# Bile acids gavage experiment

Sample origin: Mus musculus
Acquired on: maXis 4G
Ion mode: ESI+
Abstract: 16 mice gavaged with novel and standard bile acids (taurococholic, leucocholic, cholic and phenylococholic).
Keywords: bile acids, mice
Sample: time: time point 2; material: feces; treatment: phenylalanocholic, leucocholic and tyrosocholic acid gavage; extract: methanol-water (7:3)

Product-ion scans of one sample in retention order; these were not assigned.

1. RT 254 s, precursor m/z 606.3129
107.052 4
206.119 100
207.122 17
222.110 4
236.130 8
277.190 66
278.195 14
293.185 8
294.212 3
359.159 5
425.249 3
440.252 59
441.252 22
442.263 5
443.267 3
458.262 41
459.269 9
606.316 10

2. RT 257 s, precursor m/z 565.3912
110.080 8
116.074 8
175.121 19
180.107 8
183.112 9
199.179 8
250.131 10
251.178 10
272.173 8
307.181 11
331.174 7
355.204 7
484.302 10
512.364 7
523.229 7
544.282 9
563.349 26
565.392 100

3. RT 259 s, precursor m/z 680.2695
460.175 100
460.676 55
461.178 18
461.677 4
462.173 4
463.182 3
680.270 7

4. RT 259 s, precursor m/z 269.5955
145.031 43
146.033 6
149.061 7
163.040 6
177.056 100
178.060 14
226.011 5
235.015 6
236.005 7
237.004 10
238.017 6
248.130 8
250.039 12
253.026 24
254.011 29
255.019 21
256.012 8
267.042 6

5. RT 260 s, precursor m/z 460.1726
145.032 15
177.056 100
178.060 11
240.080 4
247.145 3
248.127 44
249.084 5
249.137 4
265.154 4
287.134 4
321.113 4
324.095 2
328.098 4
337.108 9
349.112 3
448.160 11
460.173 84

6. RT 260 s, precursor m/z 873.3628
177.057 15
265.153 12
266.158 3
309.075 2
314.211 2
431.234 2
433.170 99
434.174 20
435.176 3
441.199 9
451.165 3
460.163 2
463.182 100
464.183 34
465.191 4
603.234 3

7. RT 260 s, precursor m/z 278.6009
145.032 47
149.061 6
150.070 5
176.072 8
177.056 100
178.060 10
200.987 5
228.031 5
236.004 8
237.007 13
239.022 5
240.078 7
248.125 8
250.037 5
253.026 21
254.009 29
255.018 34
268.049 5

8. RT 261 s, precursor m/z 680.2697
177.058 11
180.101 6
248.133 3
265.151 8
395.111 5
441.202 11
460.173 100
460.675 70
461.176 27
461.683 3
462.164 4
463.184 15
481.184 4
609.264 3
677.327 3
677.380 4
678.252 4
680.267 11

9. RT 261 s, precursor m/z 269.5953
117.038 11
137.062 7
145.031 46
147.045 8
176.071 7
177.056 100
178.062 15
199.976 6
215.030 6
235.022 7
236.001 12
237.005 14
248.128 9
250.040 7
253.025 24
254.011 32
255.020 28
268.048 6

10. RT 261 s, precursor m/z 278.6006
137.067 8
145.029 22
147.119 5
177.054 100
178.045 6
178.064 6
192.068 6
199.983 8
200.989 5
208.006 10
217.002 13
235.999 10
237.007 12
248.127 11
253.027 22
254.010 29
255.019 24
268.048 16

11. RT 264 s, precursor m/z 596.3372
120.085 17
166.087 14
180.103 42
227.121 53
229.163 15
322.190 33
327.174 13
341.206 14
345.180 100
346.181 42
463.264 14
468.250 66
469.250 69
470.263 52
471.265 28
554.241 13
593.327 73
594.329 53

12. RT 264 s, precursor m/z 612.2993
86.104 2
116.075 3
120.081 2
136.077 2
149.093 2
167.075 2
177.056 3
180.101 5
210.053 2
210.076 10
263.136 4
323.158 5
351.163 2
383.190 2
409.183 2
570.264 2
610.378 2
612.302 100

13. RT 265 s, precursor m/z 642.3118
133.103 5
159.097 5
165.063 4
178.061 4
182.091 6
194.080 4
223.113 4
223.155 4
303.168 5
330.159 5
331.075 7
345.139 5
369.197 8
400.128 5
406.130 13
509.278 4
639.413 5
642.312 100

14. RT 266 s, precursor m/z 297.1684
106.070 13
107.054 20
110.064 20
124.079 16
125.086 31
126.093 19
136.078 15
164.073 34
180.103 41
206.117 13
211.123 49
212.131 26
225.142 15
270.142 31
271.145 36
283.147 28
285.159 100
286.157 21

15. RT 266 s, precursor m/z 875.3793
130.093 2
177.057 3
207.064 2
267.175 2
279.174 2
422.159 2
433.177 6
439.314 3
441.209 2
446.179 2
447.264 3
463.178 6
523.286 2
593.336 8
594.328 4
615.299 2
873.356 2
875.381 100

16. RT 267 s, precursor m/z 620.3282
206.119 89
250.106 90
277.193 65
343.162 40
344.174 25
393.968 25
413.982 24
415.966 23
454.268 29
455.979 22
466.234 34
472.281 41
473.283 40
475.998 49
477.991 40
499.256 25
540.004 100
558.021 23

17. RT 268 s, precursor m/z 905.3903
177.056 1
229.156 1
312.190 1
353.098 1
461.192 1
463.182 7
464.181 1
482.221 1
483.231 1
511.292 1
571.220 1
591.326 1
593.330 2
594.333 1
613.285 1
901.351 1
903.388 4
905.393 100

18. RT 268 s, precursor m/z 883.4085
250.144 10
267.171 5
315.130 9
323.089 43
324.095 12
422.160 8
439.186 29
440.191 11
463.181 5
493.194 11
589.248 22
590.255 9
615.239 6
616.229 5
617.247 100
618.251 39
619.247 7
883.410 6

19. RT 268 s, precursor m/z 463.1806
102.061 26
116.077 20
120.085 100
137.063 25
159.089 15
170.116 19
174.056 16
181.132 24
225.156 53
228.046 29
253.078 21
254.086 15
266.096 16
344.168 45
369.067 32
385.038 17
387.079 26
463.179 68

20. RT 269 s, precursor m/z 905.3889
244.134 3
307.218 3
399.235 2
448.193 2
463.184 10
464.172 2
482.212 2
498.278 2
511.283 2
573.256 2
574.243 3
574.335 2
575.140 2
577.268 2
593.313 5
594.342 3
903.382 9
905.393 100

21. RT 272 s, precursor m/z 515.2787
126.027 13
146.062 9
177.053 24
180.103 10
181.100 12
203.056 11
213.121 15
217.127 9
229.078 9
251.170 11
259.101 9
337.237 9
353.233 9
367.963 8
368.191 9
495.298 9
513.308 19
515.279 100

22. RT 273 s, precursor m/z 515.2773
145.069 8
147.056 8
171.117 11
177.056 17
180.101 20
187.107 9
193.135 9
215.135 9
227.179 8
242.011 12
251.098 8
283.117 8
293.183 8
318.174 8
497.281 8
498.262 8
513.283 15
515.284 100

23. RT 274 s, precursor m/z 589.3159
121.101 4
138.096 3
180.107 8
251.173 4
277.184 4
278.094 3
297.175 5
301.105 5
343.164 100
344.169 55
348.159 3
429.164 4
453.308 4
466.233 14
467.234 4
468.251 9
469.257 3
589.318 9

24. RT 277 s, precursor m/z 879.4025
167.074 12
177.058 100
181.088 7
187.145 8
215.138 7
324.093 7
399.275 8
423.267 7
437.171 12
439.188 36
440.183 7
442.218 7
455.156 9
613.215 11
615.234 36
616.230 15
618.253 9
879.415 45

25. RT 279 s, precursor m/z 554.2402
131.090 11
148.007 21
169.103 7
177.056 8
180.101 12
199.146 7
335.178 7
373.195 12
427.139 8
428.219 10
498.207 9
523.282 8
524.286 9
536.249 13
551.312 10
551.393 16
552.368 17
554.243 100

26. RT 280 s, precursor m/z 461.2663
84.084 6
130.053 16
133.067 8
144.106 15
145.103 8
149.134 8
156.105 10
177.055 16
179.104 5
237.158 6
256.140 5
261.112 10
310.123 6
327.183 5
369.195 5
389.247 100
390.259 13
461.267 53

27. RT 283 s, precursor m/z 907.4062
177.053 9
182.079 4
199.116 3
222.118 3
229.154 3
263.129 3
267.177 3
303.167 4
349.165 3
385.066 3
391.281 4
436.135 3
476.300 3
540.239 3
641.246 3
828.426 3
905.391 10
907.409 100

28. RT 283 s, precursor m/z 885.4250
133.058 4
209.079 4
217.050 6
250.148 11
263.139 5
267.168 100
268.172 11
291.131 5
353.103 18
436.123 7
441.196 6
465.194 6
466.213 5
483.217 6
619.263 65
620.262 25
621.272 7
885.436 10

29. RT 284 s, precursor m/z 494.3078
107.093 11
133.069 10
134.063 23
146.066 16
159.081 10
159.121 12
176.069 15
180.103 100
181.107 14
190.053 17
204.066 79
245.152 19
287.167 12
312.194 66
313.178 28
323.133 17
330.201 20
369.143 27

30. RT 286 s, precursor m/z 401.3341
91.060 4
98.064 5
105.076 5
107.091 4
109.107 8
123.082 5
123.121 7
167.078 5
191.086 6
195.085 5
228.049 100
229.047 14
242.177 8
267.232 6
348.286 15
365.317 6
366.297 14
384.307 6

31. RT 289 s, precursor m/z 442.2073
95.092 8
115.092 11
137.063 88
138.066 11
145.032 23
151.075 10
177.055 100
178.060 13
180.102 7
250.147 10
265.152 10
267.168 12
297.182 9
308.067 12
325.107 8
351.086 24
422.146 10
439.196 8

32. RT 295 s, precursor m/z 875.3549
137.064 12
167.073 10
177.057 100
178.060 16
195.103 10
265.155 17
291.133 60
292.139 11
351.082 12
357.131 10
417.147 11
439.180 16
593.190 10
593.218 15
594.198 16
703.338 10
857.348 11
858.348 11

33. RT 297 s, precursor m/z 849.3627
137.063 8
147.045 9
177.055 64
209.084 8
265.159 10
291.137 11
351.089 8
355.260 15
373.270 8
431.284 12
437.119 100
438.124 30
439.185 35
445.254 15
673.318 19
703.338 17
807.990 12
849.360 11

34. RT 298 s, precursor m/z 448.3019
102.059 18
105.075 36
133.104 17
145.103 19
159.119 52
161.137 26
173.132 29
175.147 18
177.058 31
199.149 16
245.158 19
255.212 24
355.262 70
356.268 16
411.219 44
429.226 79
430.239 28
448.301 100

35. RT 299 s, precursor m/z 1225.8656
355.262 10
356.264 3
373.272 33
374.275 7
391.282 28
392.286 7
409.293 15
410.298 4
817.581 100
818.584 52
819.587 14
820.589 2

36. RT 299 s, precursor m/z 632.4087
135.123 7
147.048 8
161.133 7
177.055 11
313.213 8
337.256 8
343.262 7
355.259 100
356.263 26
357.268 9
373.272 49
374.280 14
431.228 7
431.273 77
432.277 11
447.237 9
465.261 8
632.410 24

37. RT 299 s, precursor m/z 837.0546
355.261 8
373.271 20
374.275 5
391.282 6
426.319 14
427.324 3
429.260 3
431.274 100
432.277 18
449.283 3
512.270 4
632.410 11
632.912 9
633.413 4
837.057 3

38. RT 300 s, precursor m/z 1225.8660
355.262 13
356.265 4
373.271 55
374.274 9
375.281 2
391.282 32
392.284 10
393.285 3
407.279 2
409.291 14
410.294 3
799.567 8
800.575 3
815.569 3
817.579 100
818.584 54
819.582 15
820.595 4

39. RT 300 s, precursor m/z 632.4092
159.115 5
161.133 8
173.135 5
311.214 6
313.212 5
337.252 15
355.261 100
356.264 30
373.268 63
374.276 16
391.289 7
429.227 4
431.275 30
432.278 14
447.242 8
465.253 4
481.252 4
483.267 5

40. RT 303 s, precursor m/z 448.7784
118.092 22
119.093 9
136.066 19
159.121 11
161.135 17
173.132 8
175.154 11
177.056 14
255.202 8
319.238 9
337.253 15
355.264 100
356.267 15
373.272 28
374.273 10
411.214 10
429.227 29
447.239 76

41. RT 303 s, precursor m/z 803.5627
187.147 4
325.243 4
337.241 4
341.248 100
342.247 28
355.259 28
356.263 8
359.255 63
360.259 20
361.266 4
373.273 20
374.275 5
377.276 14
379.278 4
395.288 25
396.292 10
397.303 7
399.183 5

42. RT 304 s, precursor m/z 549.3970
107.052 3
133.107 4
147.118 5
158.096 4
175.120 9
193.124 4
227.178 3
355.267 5
386.243 4
427.184 6
445.202 8
465.258 4
496.360 4
523.282 5
531.386 5
547.297 5
547.355 12
549.396 100

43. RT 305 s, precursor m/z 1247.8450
137.057 6
156.074 6
426.321 6
429.214 6
429.260 33
430.259 9
431.276 100
432.282 24
433.277 14
447.278 13
448.264 7
449.288 9
766.230 6
837.550 19
838.549 24
839.576 28
840.567 22
1245.443 7

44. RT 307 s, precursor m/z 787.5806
109.104 3
147.047 4
177.057 3
179.076 3
180.100 3
181.047 4
191.071 3
344.258 8
355.260 3
356.232 3
361.282 62
362.288 20
379.164 3
379.293 100
380.294 24
381.306 4
393.278 3
580.339 3

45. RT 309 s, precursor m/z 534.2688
159.121 5
184.068 8
225.109 6
228.179 5
244.041 5
411.207 8
429.235 12
430.233 9
447.242 52
448.244 18
465.248 100
466.257 29
483.262 36
484.256 11
491.363 5
511.249 6
531.348 8
532.319 8

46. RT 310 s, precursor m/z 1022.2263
355.262 10
356.266 3
373.271 49
374.276 13
391.282 100
392.286 28
393.289 4
817.581 67
818.584 37
819.588 11
820.584 3

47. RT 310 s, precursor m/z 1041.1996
355.267 4
373.274 11
391.283 21
392.288 6
632.411 100
632.911 87
633.417 38
633.918 11
634.418 6
653.429 5
817.587 4
836.556 48
837.058 52
837.559 35
838.068 14
838.566 8
861.543 8
862.557 4

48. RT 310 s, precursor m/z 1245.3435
391.284 9
426.320 25
427.323 9
431.275 33
432.279 8
632.406 9
632.915 9
817.584 12
818.586 7
836.556 65
837.060 66
837.563 38
838.063 12
838.561 8
839.564 100
840.567 41
841.568 6
1041.196 4

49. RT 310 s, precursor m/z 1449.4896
426.318 24
427.320 8
431.276 8
817.584 30
818.591 17
819.582 9
836.556 81
837.056 100
837.557 67
838.063 19
838.554 13
839.565 79
840.567 34
841.560 8
1040.699 29
1041.206 34
1041.699 25
1042.699 8

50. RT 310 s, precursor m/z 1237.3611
355.259 7
373.272 25
374.280 3
391.285 44
392.283 15
393.288 4
426.319 17
427.322 10
431.277 34
432.279 12
799.569 4
817.579 100
818.587 58
819.581 17
820.598 4
839.566 93
840.563 45
841.574 14

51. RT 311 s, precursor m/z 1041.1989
355.260 9
373.272 18
374.275 6
391.283 38
392.285 9
431.268 7
614.903 7
618.233 7
632.413 100
632.912 58
633.349 8
633.408 24
633.923 8
836.561 49
837.052 49
837.561 28
838.066 14
861.551 14

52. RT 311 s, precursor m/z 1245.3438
373.268 7
391.280 12
426.321 36
427.322 17
428.319 7
429.266 7
431.274 65
432.276 8
449.289 6
817.592 15
818.584 11
836.557 19
837.065 33
837.541 14
839.568 100
840.444 7
840.563 48
861.545 6

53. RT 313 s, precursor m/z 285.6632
95.088 23
105.072 22
107.091 23
121.103 21
133.104 17
145.104 34
159.118 60
161.135 35
193.040 24
197.114 35
200.114 16
206.115 51
215.119 79
224.125 100
233.130 52
255.093 16
269.107 32
271.123 20

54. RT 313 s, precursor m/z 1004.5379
307.090 7
431.271 8
460.247 11
462.266 69
463.272 28
464.265 11
466.319 8
478.262 18
480.275 43
481.280 17
498.286 100
499.290 24
500.289 6
514.284 15
516.302 8
594.231 10
594.341 12
596.251 15

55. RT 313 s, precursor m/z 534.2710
111.085 6
180.104 6
429.226 25
430.231 7
447.239 61
448.252 6
465.250 100
466.255 30
467.259 10
483.264 28
484.266 13
493.248 5
511.251 11
512.263 5
531.359 8
532.330 7
532.379 7
534.276 6

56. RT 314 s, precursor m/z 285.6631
95.089 38
105.075 32
107.089 33
119.090 24
121.107 26
135.120 26
159.120 49
161.133 26
197.108 34
200.114 27
201.164 27
203.107 27
206.114 100
215.118 90
224.126 99
233.130 44
269.105 42
275.129 26

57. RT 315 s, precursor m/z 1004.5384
356.268 10
373.268 9
462.267 96
463.277 9
464.272 14
478.259 16
480.272 68
481.283 29
498.285 100
499.284 42
500.295 10
502.308 9
514.287 10
516.299 13
550.318 9
592.316 9
596.244 22
943.981 10

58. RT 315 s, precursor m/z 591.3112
159.091 6
177.055 11
180.103 29
183.028 21
201.042 7
204.146 7
301.151 7
335.231 15
343.157 7
344.169 10
345.139 9
356.268 6
413.264 100
414.270 23
415.272 8
431.276 11
465.251 8
591.315 18

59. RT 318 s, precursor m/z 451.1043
109.033 4
145.031 20
177.011 7
177.056 100
178.060 12
187.030 7
195.021 5
205.040 4
243.018 4
261.028 17
287.043 7
353.052 5
355.253 6
377.047 4
395.063 5
419.067 5
437.069 6
447.242 5

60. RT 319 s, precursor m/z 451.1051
109.033 8
145.031 32
169.053 7
177.011 11
177.056 100
178.060 18
187.027 8
195.020 6
201.008 9
205.041 7
219.020 15
243.016 6
261.028 13
287.044 9
355.255 9
437.073 6
447.241 9
448.245 7

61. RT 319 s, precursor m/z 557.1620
116.076 2
142.942 2
145.030 17
146.033 3
164.072 3
169.025 2
169.051 18
170.059 2
177.056 100
178.058 19
303.086 3

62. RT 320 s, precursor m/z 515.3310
105.073 8
126.021 7
127.074 9
133.102 10
142.942 13
173.129 9
177.055 11
190.056 8
193.124 10
215.119 8
243.107 10
333.141 17
370.242 11
389.212 9
499.307 11
512.340 7
513.312 21
515.331 100

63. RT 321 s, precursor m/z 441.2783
81.036 8
116.071 8
130.093 7
145.030 13
150.127 8
151.082 10
177.050 10
187.156 7
219.176 7
225.162 10
263.076 20
309.085 10
315.064 7
322.267 8
335.189 10
351.194 8
378.217 13
441.278 100

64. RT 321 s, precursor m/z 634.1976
147.122 9
163.116 10
180.096 9
192.066 9
213.967 15
331.081 9
339.198 9
355.266 15
373.265 12
413.238 12
431.273 15
457.195 9
502.255 14
520.277 35
531.310 9
534.221 12
536.232 100
537.231 26

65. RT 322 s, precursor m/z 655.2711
144.086 6
177.055 31
224.150 4
236.134 4
261.028 5
305.100 4
355.257 18
363.295 5
420.263 4
431.271 11
461.063 4
468.339 5
497.126 5
536.220 4
537.247 9
542.250 11
558.226 5
655.270 100

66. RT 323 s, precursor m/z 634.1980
109.103 9
147.123 8
337.244 9
353.251 11
355.260 100
356.268 38
373.271 25
431.266 11
447.238 43
448.245 13
465.250 64
466.250 20
483.257 10
484.261 10
485.264 8
520.262 12
536.226 22
554.241 9

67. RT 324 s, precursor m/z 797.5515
122.111 10
147.048 9
175.150 10
245.154 13
335.235 8
353.249 9
355.260 100
356.266 24
371.251 8
373.273 40
374.273 16
383.237 11
389.268 17
409.249 11
413.195 8
431.280 17
432.289 8
542.248 12

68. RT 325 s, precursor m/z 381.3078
105.075 22
117.073 20
123.083 24
131.089 19
135.083 63
145.105 37
147.081 20
149.097 33
151.077 100
163.077 85
173.100 18
175.114 28
177.092 20
257.192 19
275.200 25
346.272 48
347.277 20
363.303 19

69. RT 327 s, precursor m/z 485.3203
107.091 14
145.104 9
149.134 13
159.126 9
171.123 9
173.137 15
175.111 8
192.087 8
199.099 10
227.181 12
299.088 12
320.236 8
335.188 20
337.254 15
338.251 8
413.299 19
483.290 9
485.320 100

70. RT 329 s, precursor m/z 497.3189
95.091 16
109.110 17
141.093 11
149.101 18
151.079 22
162.055 17
183.094 12
183.118 17
209.119 21
213.160 16
313.218 38
321.242 11
332.245 14
335.184 16
337.252 22
413.258 15
431.242 14
497.320 100

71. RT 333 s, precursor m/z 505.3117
135.122 11
136.077 20
151.076 13
157.062 18
165.053 11
183.119 13
185.134 22
191.106 11
221.039 11
225.122 13
255.136 11
259.129 14
275.210 14
369.195 11
444.212 14
502.315 25
503.318 25
505.314 100

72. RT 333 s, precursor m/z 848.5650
177.055 13
180.102 11
215.141 9
356.260 8
367.243 61
368.249 37
369.217 8
369.260 16
397.267 7
397.306 13
427.235 7
453.249 9
499.340 20
502.307 13
504.311 100
505.306 32
506.304 8
807.994 10

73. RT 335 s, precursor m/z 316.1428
123.125 3
124.077 8
161.129 4
180.104 100
181.108 8
204.035 6
206.051 6
214.076 4
222.042 4
224.061 4
240.054 21
241.055 5
242.035 3
242.068 17
245.249 3
258.064 12
303.167 4
314.302 3

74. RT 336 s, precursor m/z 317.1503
95.090 4
133.105 4
135.116 3
138.093 4
147.119 4
180.103 100
181.107 10
182.105 3
204.031 4
206.053 5
214.078 4
222.042 6
224.056 9
225.063 3
240.053 19
241.059 6
242.069 25
258.063 17
